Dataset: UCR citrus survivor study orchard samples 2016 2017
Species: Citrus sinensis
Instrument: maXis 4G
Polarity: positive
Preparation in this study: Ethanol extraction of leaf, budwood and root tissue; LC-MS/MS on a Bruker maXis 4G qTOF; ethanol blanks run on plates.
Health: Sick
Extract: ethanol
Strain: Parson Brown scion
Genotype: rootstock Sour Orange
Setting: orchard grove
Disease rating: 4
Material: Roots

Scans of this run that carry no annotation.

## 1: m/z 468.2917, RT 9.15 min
peak_mz = [168.081,180.077,181.089,182.088,184.119,196.114,197.121,202.096,208.084,220.117,227.007,229.091,243.102,252.148,252.176,253.182,296.152,318.225,321.138,327.235,356.169,400.242,408.253,408.340,412.233,413.237,425.204,468.290]
rel_int = [13,4,46,9,7,43,6,6,5,5,5,5,6,15,100,25,5,9,5,4,6,4,6,5,48,6,5,72]

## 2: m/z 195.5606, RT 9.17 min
peak_mz = [115.054,133.044,134.024,152.036,155.053,155.082,156.965,161.034,161.905,167.097,169.029,169.065,170.039,171.051,171.916,174.968,177.104,179.048,181.065,182.049,184.054,185.062,191.063,193.060]
rel_int = [35,36,37,78,22,21,36,97,15,23,32,41,60,39,20,42,27,100,29,27,30,21,32,89]

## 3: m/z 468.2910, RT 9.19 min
peak_mz = [134.059,157.112,159.104,168.079,180.081,181.090,182.094,183.036,196.115,210.123,222.126,252.178,253.173,263.155,309.136,311.120,331.229,338.153,339.288,340.290,352.116,376.210,408.260,412.228,420.999,426.848,459.821,468.290]
rel_int = [11,7,6,9,18,17,15,9,63,6,6,78,8,8,6,6,7,9,14,7,6,6,8,37,6,8,13,100]

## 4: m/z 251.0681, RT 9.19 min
peak_mz = [95.087,149.020,154.076,167.067,168.079,169.085,180.083,181.086,195.100,196.111,197.116,222.130,224.946,229.947,230.003,237.065,249.084,251.071]
rel_int = [14,16,9,24,22,15,22,57,17,100,33,9,15,11,12,13,16,74]

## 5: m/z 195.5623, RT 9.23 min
peak_mz = [126.859,129.075,134.980,135.037,142.046,152.032,152.172,153.972,161.036,163.115,170.044,171.035,174.978,179.046,181.084,182.057,183.081,184.040,185.062,192.983,193.059,194.056]
rel_int = [17,7,8,8,11,30,16,10,54,6,100,16,12,77,8,29,7,15,8,9,16,21]

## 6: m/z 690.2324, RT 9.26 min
peak_mz = [89.108,147.040,231.057,233.079,255.054,283.050,284.054,285.073,295.073,296.058,298.074,299.082,310.076,310.110,322.072,323.084,324.088,338.102,339.108,340.114,352.133,353.123,354.134,455.161,544.202,663.649,686.936,690.233]
rel_int = [3,4,3,5,3,4,8,4,2,3,4,2,3,15,2,5,3,41,29,10,5,7,4,3,2,2,3,100]

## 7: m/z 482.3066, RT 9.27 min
peak_mz = [101.070,168.079,169.123,177.063,180.080,181.088,182.084,191.147,195.102,196.112,197.114,236.140,251.063,252.071,252.126,252.177,252.725,253.177,254.178,269.082,313.140,316.119,316.998,405.097,415.103,431.817,435.014,455.247]
rel_int = [23,3,3,3,5,12,3,3,3,33,6,3,3,4,4,100,5,32,4,3,4,3,3,4,3,4,3,3]

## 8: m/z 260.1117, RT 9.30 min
peak_mz = [158.034,174.025,175.035,177.054,189.052,194.060,201.055,202.028,203.063,205.048,205.788,206.054,213.054,215.059,215.081,217.029,217.052,217.081,218.058,224.082,225.065,226.062,227.039,227.069,229.050,230.051,231.105,244.076]
rel_int = [11,10,13,15,29,13,29,16,16,62,12,14,46,15,10,13,43,18,11,14,15,10,9,55,100,19,23,13]

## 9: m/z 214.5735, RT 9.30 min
peak_mz = [91.900,124.097,125.980,129.029,148.044,149.013,153.037,155.064,159.023,161.039,163.990,170.040,175.033,176.032,179.048,182.053,184.036,185.044,187.045,197.061,203.061,211.082,212.025,212.069,212.258,213.048]
rel_int = [9,9,9,12,12,20,15,9,14,14,12,15,11,16,11,13,10,22,17,9,24,21,10,100,10,14]

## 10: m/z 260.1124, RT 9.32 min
peak_mz = [158.104,161.022,164.982,173.058,187.036,189.057,201.053,202.026,202.047,203.068,205.050,206.051,213.056,215.079,217.052,219.072,221.078,226.061,226.093,227.070,228.077,229.050,230.057,231.060,231.100,241.091,248.956,257.792]
rel_int = [14,15,15,19,17,86,29,33,28,25,68,21,21,34,70,18,14,14,15,41,17,100,33,16,25,17,16,14]

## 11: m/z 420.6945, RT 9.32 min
peak_mz = [161.129,203.036,229.086,257.082,265.082,271.106,287.063,297.117,299.189,305.069,332.117,332.350,335.116,341.125,341.189,341.334,342.072,342.124,350.128,351.130,352.125,353.126,362.135,369.101,375.155,375.657,387.114,419.164]
rel_int = [2,2,3,2,3,2,3,3,3,2,43,3,2,100,3,3,2,8,56,4,4,2,3,5,4,3,8,4]

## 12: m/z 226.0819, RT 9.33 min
peak_mz = [90.975,95.079,100.987,117.983,129.974,131.004,139.024,149.014,152.059,157.065,158.070,167.025,171.107,173.059,175.043,185.024,186.096,187.043,192.920,203.115,207.251,212.069,212.137,213.045,214.062,215.035,215.074,223.066]
rel_int = [15,15,12,16,12,26,14,58,13,25,12,13,12,20,32,13,16,22,16,13,23,22,100,18,62,12,12,14]

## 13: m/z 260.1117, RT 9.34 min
peak_mz = [115.055,129.072,157.068,161.059,187.040,189.055,190.060,199.078,201.058,202.026,205.052,215.069,216.079,216.147,217.051,217.084,218.056,221.071,222.067,223.110,228.077,229.052,231.067,231.099,241.088,244.076,245.077,253.952]
rel_int = [24,14,11,11,18,62,21,15,29,13,75,17,14,11,78,18,25,11,12,12,12,100,45,16,19,12,17,12]

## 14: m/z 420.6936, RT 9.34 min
peak_mz = [161.132,170.970,188.041,204.090,215.042,229.091,234.005,283.006,313.148,321.140,330.076,332.121,335.123,337.070,341.125,341.193,342.124,343.179,350.124,351.124,353.262,353.293,359.137,384.157,387.112,394.830,403.235,419.162]
rel_int = [11,6,6,6,5,8,7,5,7,9,6,31,6,7,100,6,18,7,31,7,11,7,9,7,8,8,6,14]

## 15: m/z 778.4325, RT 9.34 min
peak_mz = [313.144,314.148,319.093,334.118,335.126,336.130,381.206,382.208,403.189,404.192]
rel_int = [15,3,3,29,58,5,13,2,100,6]

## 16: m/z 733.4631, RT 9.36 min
peak_mz = [203.180,229.185,246.921,257.082,271.098,272.030,313.141,314.144,329.135,334.120,335.122,336.130,340.137,349.144,350.149,351.158,353.184,353.262,403.188,404.192,415.104,493.328,505.198,595.399,596.405,664.024,684.359,700.219]
rel_int = [8,6,6,8,8,7,57,17,6,29,70,12,12,7,10,6,7,18,100,40,6,9,6,9,7,8,7,9]

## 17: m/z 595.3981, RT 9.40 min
peak_mz = [100.077,119.087,135.115,136.128,142.085,181.106,215.140,229.089,253.874,319.234,321.260,323.250,327.873,337.112,338.112,363.269,379.216,411.350,412.371,413.367,417.948,465.330,483.346,493.337,537.394,538.404,539.433,595.400]
rel_int = [3,7,4,3,4,4,5,3,3,3,4,4,4,7,6,4,4,4,8,3,3,5,6,5,10,4,4,100]

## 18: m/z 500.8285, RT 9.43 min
peak_mz = [123.115,146.114,147.084,159.116,171.117,173.132,185.136,189.156,201.165,227.177,229.191,248.976,313.263,318.181,322.221,367.300,382.272,407.067,435.288,465.330,467.662,472.196,477.740,483.349,484.330,498.336,498.396,500.831]
rel_int = [4,4,4,6,8,5,6,5,5,4,5,5,5,4,6,4,4,4,5,6,5,4,6,7,4,8,100,82]

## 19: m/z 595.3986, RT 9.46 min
peak_mz = [119.085,135.120,147.118,185.137,207.114,215.146,227.151,229.089,243.176,251.142,273.086,277.195,291.205,337.254,347.966,363.245,363.278,365.282,420.208,421.052,468.759,470.674,502.949,537.381,554.572,592.252,592.596,595.396]
rel_int = [9,6,8,10,5,5,8,9,5,5,6,6,5,8,9,6,7,5,7,6,9,5,5,18,6,6,6,100]

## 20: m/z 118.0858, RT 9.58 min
peak_mz = [76.932,118.086]
rel_int = [5,100]

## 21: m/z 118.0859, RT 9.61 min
peak_mz = [115.031,118.086]
rel_int = [5,100]

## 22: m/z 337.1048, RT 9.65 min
peak_mz = [136.002,172.027,175.032,177.047,183.032,221.038,223.008,230.091,242.999,243.061,246.130,272.844,278.255,282.095,291.880,308.910,320.763,323.987,324.106,332.939,333.056,334.913,337.106]
rel_int = [7,9,8,10,12,13,12,6,6,17,11,9,9,16,7,13,15,10,10,6,4,10,100]

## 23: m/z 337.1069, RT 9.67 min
peak_mz = [95.083,110.037,130.999,161.135,207.167,213.054,229.087,251.038,253.884,272.886,298.895,303.052,308.916,312.911,329.809,334.966,335.159,337.105]
rel_int = [9,9,7,8,5,5,23,4,7,6,10,9,9,9,10,6,11,100]

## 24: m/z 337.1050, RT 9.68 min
peak_mz = [97.104,135.122,137.094,155.086,168.988,175.992,176.028,183.008,203.178,230.933,237.153,245.084,291.067,292.898,300.917,305.084,306.110,308.915,309.886,312.903,316.267,317.676,322.004,324.109,333.058,335.187,335.217,337.108]
rel_int = [12,7,7,8,6,6,6,6,10,8,13,8,7,7,8,9,10,13,18,9,10,12,9,7,7,9,12,100]

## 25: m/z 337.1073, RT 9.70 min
peak_mz = [93.072,95.079,115.054,145.100,153.007,160.127,173.116,188.069,195.030,200.066,233.153,251.852,259.090,280.904,293.164,308.912,309.086,309.329,315.149,316.871,317.234,319.220,320.680,326.916,331.915,335.088,335.282,337.106]
rel_int = [10,9,9,8,10,9,7,9,8,10,7,8,6,7,8,14,11,12,10,8,8,9,19,8,8,9,7,100]

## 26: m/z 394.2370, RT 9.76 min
peak_mz = [90.977,121.029,122.036,189.093,196.899,204.928,217.082,241.055,248.944,254.878,267.108,271.034,273.141,300.116,320.868,320.908,322.079,326.190,331.061,336.926,349.061,350.068,353.968,354.969,355.344,364.217,378.915,394.243]
rel_int = [6,100,11,18,7,7,5,6,11,8,5,5,7,10,8,8,10,19,8,7,11,6,6,8,5,10,7,9]

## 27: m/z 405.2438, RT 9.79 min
peak_mz = [81.069,95.085,121.101,131.049,135.116,159.043,163.149,177.056,187.042,189.055,190.056,199.042,203.070,215.072,229.087,243.103,255.102,256.107,257.118,267.104,269.118,270.123,281.118,295.135,297.150,323.162,325.180,405.244]
rel_int = [6,8,6,15,6,14,25,5,7,100,6,10,20,13,13,25,61,8,6,7,36,6,14,10,5,6,5,63]

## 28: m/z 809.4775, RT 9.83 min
peak_mz = [149.131,163.148,187.039,189.056,190.060,199.039,203.072,229.089,243.105,244.102,255.103,256.107,257.118,269.116,270.122,281.121,283.140,295.134,309.152,403.190,404.193,405.243,406.249,407.251,427.226,428.228,429.233,807.423]
rel_int = [3,6,4,34,4,3,7,5,8,4,26,8,4,13,4,6,5,3,6,40,15,96,20,4,100,27,4,3]

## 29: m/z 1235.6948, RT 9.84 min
peak_mz = [427.226,428.229,429.230,831.460,832.464,833.466]
rel_int = [100,25,3,15,8,2]

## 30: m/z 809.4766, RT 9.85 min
peak_mz = [121.099,149.132,163.150,189.055,229.083,243.105,255.101,256.104,257.114,269.117,270.120,281.115,283.128,297.146,309.149,337.343,403.190,404.192,405.193,405.242,406.244,407.252,421.197,427.151,427.225,428.227,429.225,807.414]
rel_int = [2,2,8,27,3,5,26,7,3,10,3,4,5,2,4,2,48,13,6,88,19,3,2,3,100,29,4,2]

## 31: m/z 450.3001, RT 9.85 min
peak_mz = [107.085,135.119,149.131,159.042,162.140,163.145,189.057,230.092,243.101,255.105,284.885,288.085,311.158,337.130,342.305,375.045,388.813,389.055,393.144,396.249,396.753,402.871,405.248,406.234,412.206,412.705,421.211,431.901]
rel_int = [15,15,10,12,11,14,58,12,23,32,11,16,11,14,11,12,11,13,11,11,22,11,100,12,11,15,26,12]

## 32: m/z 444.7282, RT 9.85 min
peak_mz = [162.141,171.122,189.055,222.877,231.085,263.083,282.102,293.192,343.144,345.141,353.095,353.254,379.225,403.190,404.185,407.265,412.203,424.216,424.717,424.920,425.220,433.219,433.724,434.240,434.695,442.220,443.220,444.723]
rel_int = [11,11,13,10,10,13,11,13,11,9,10,9,15,67,21,11,9,100,56,15,35,43,72,9,11,13,24,10]

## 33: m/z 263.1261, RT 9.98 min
peak_mz = [131.049,139.025,150.034,159.041,168.045,177.050,178.045,181.052,185.852,186.054,187.062,189.064,195.055,199.049,200.071,209.076,218.071,219.088,222.100,222.780,223.031,231.105,240.108,240.206,242.801,248.938,249.111,261.125]
rel_int = [7,7,12,40,71,100,6,9,6,60,11,12,12,9,7,7,7,7,24,7,6,68,38,6,7,14,24,15]

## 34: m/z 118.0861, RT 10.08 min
peak_mz = [94.040,118.087]
rel_int = [8,100]

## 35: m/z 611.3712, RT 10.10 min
peak_mz = [81.069,163.150,166.089,306.673,311.668,327.881,339.731,351.263,383.228,396.739,410.234,411.258,422.773,427.753,432.740,442.249,445.264,465.185,476.278,484.299,530.854,540.838,588.548,597.377,597.888,602.373,602.858,611.374]
rel_int = [2,3,2,3,2,2,2,2,3,2,2,2,2,2,2,2,2,2,2,2,2,3,2,5,4,3,3,100]

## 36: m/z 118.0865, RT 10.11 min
peak_mz = [76.934,94.945,118.088]
rel_int = [5,9,100]

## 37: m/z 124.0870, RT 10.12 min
peak_mz = [112.000,124.087]
rel_int = [5,100]

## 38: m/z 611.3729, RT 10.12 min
peak_mz = [137.004,159.126,284.129,288.944,314.692,331.217,354.218,362.721,371.713,385.702,393.700,401.222,410.754,427.741,428.749,467.298,480.320,484.798,490.317,518.576,541.337,592.410,597.375,597.877,603.900,608.407,609.288,611.374]
rel_int = [2,2,2,2,2,3,3,3,3,2,2,2,3,2,3,3,2,2,2,2,3,2,2,2,3,2,2,100]

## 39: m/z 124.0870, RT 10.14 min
peak_mz = [116.975,124.087]
rel_int = [2,100]

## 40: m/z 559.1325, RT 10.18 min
peak_mz = [157.014,223.064,225.048,225.065,225.126,226.064,227.044,281.060,289.008,299.065,300.060,301.067,307.026,357.074,358.063,371.101,372.103,373.096,374.107,375.099,382.838,426.821,508.025,532.941,548.854,549.936,551.378,559.132]
rel_int = [1,3,2,2,1,1,1,1,1,1,1,1,1,3,1,2,2,5,2,1,1,1,1,1,1,1,1,100]

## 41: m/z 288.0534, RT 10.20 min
peak_mz = [147.116,150.047,158.966,170.044,183.027,209.013,215.982,221.901,223.011,223.038,225.044,226.028,229.082,230.082,239.014,241.061,244.002,252.035,262.022,266.080,266.239,268.110,275.068,281.026,282.003,283.024,286.310,288.052]
rel_int = [7,8,13,8,9,9,6,11,7,11,27,8,8,9,7,8,6,17,7,7,10,7,14,18,11,8,8,100]

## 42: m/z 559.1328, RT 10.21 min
peak_mz = [163.155,223.064,224.070,225.047,225.064,227.043,287.012,288.013,300.062,301.056,355.067,356.080,357.063,371.098,372.103,373.101,374.103,392.147,439.764,515.815,522.144,543.475,557.413,559.132]
rel_int = [1,3,1,1,1,1,1,1,1,1,1,1,1,2,1,4,2,1,1,1,1,1,1,100]

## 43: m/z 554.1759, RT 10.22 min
peak_mz = [91.057,146.957,149.043,207.034,208.032,223.066,224.064,225.045,226.043,227.035,281.051,282.052,283.054,284.033,285.013,297.086,299.060,300.066,301.051,345.983,355.075,356.071,357.066,359.037,371.101,372.100,373.098,482.499]
rel_int = [7,6,6,8,6,72,7,34,11,7,18,6,7,6,23,9,42,13,11,6,41,28,11,8,100,39,24,6]

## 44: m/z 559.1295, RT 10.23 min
peak_mz = [119.056,204.059,209.032,223.070,229.073,284.027,306.999,341.254,357.069,358.066,372.150,373.089,391.103,410.123,424.152,442.157,442.729,450.466,457.799,464.035,466.326,468.167,476.808,479.491,516.267,551.828,557.328,559.131]
rel_int = [3,3,3,5,4,3,3,3,3,3,4,11,3,3,5,3,3,3,3,3,3,3,4,3,3,3,3,100]

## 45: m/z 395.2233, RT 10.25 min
peak_mz = [195.082,217.114,222.107,225.080,236.983,239.101,242.126,253.121,272.086,279.129,281.076,284.153,295.090,307.131,309.170,311.170,315.100,336.210,337.135,337.180,339.171,339.223,353.169,364.212,365.176,366.181,367.224,395.223]
rel_int = [3,4,3,3,3,3,3,3,3,3,6,3,3,6,3,4,3,4,4,14,6,3,6,4,13,6,6,100]

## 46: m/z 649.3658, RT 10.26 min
peak_mz = [105.033,116.072,153.147,156.061,161.133,174.973,189.129,243.103,253.068,254.118,255.123,256.125,259.089,284.057,290.111,325.785,334.811,338.100,351.154,396.261,397.251,417.201,418.210,487.554,561.690,646.245,646.383,649.366]
rel_int = [39,3,2,3,4,3,4,3,2,100,9,5,2,4,2,2,3,3,2,3,4,4,4,4,2,2,2,17]

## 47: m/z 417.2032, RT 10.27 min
peak_mz = [148.099,183.079,185.001,192.912,199.116,215.066,219.038,240.915,243.199,255.282,259.098,267.063,282.903,322.866,330.854,339.179,339.215,354.196,356.652,363.182,372.775,377.851,396.073,403.238,403.398,415.093,417.204]
rel_int = [3,5,5,3,4,3,6,5,5,8,14,4,4,5,3,9,3,4,3,4,4,3,4,4,2,4,100]

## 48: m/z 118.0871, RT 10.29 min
peak_mz = [97.008,118.087]
rel_int = [7,100]

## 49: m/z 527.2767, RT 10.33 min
peak_mz = [119.080,131.041,131.091,157.109,159.114,161.131,185.063,187.050,187.147,189.053,202.061,261.071,265.095,295.369,365.141,366.134,367.167,367.875,425.133,425.206,426.216,463.808,474.229,482.673,507.194,508.355,525.380,527.279]
rel_int = [2,2,2,3,2,10,3,2,2,5,2,3,4,3,11,5,3,2,2,33,8,2,2,2,3,2,2,100]

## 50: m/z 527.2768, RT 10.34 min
peak_mz = [93.072,119.085,149.009,161.114,161.133,188.816,189.050,210.929,217.093,220.087,237.119,245.082,246.000,265.081,307.138,333.917,339.230,359.246,365.136,425.211,426.215,427.132,442.206,464.971,466.810,487.208,513.707,527.276]
rel_int = [3,4,4,3,7,3,5,3,8,4,4,5,5,4,4,4,5,5,26,40,23,4,4,4,4,4,4,100]

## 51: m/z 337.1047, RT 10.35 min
peak_mz = [81.067,97.096,190.049,191.039,195.060,201.166,207.181,229.081,234.937,256.920,258.022,258.922,280.851,288.860,301.015,307.131,308.904,316.926,317.177,330.861,331.886,334.852,337.105]
rel_int = [7,7,4,12,12,7,14,8,7,7,7,10,4,4,7,9,6,5,9,9,3,3,100]
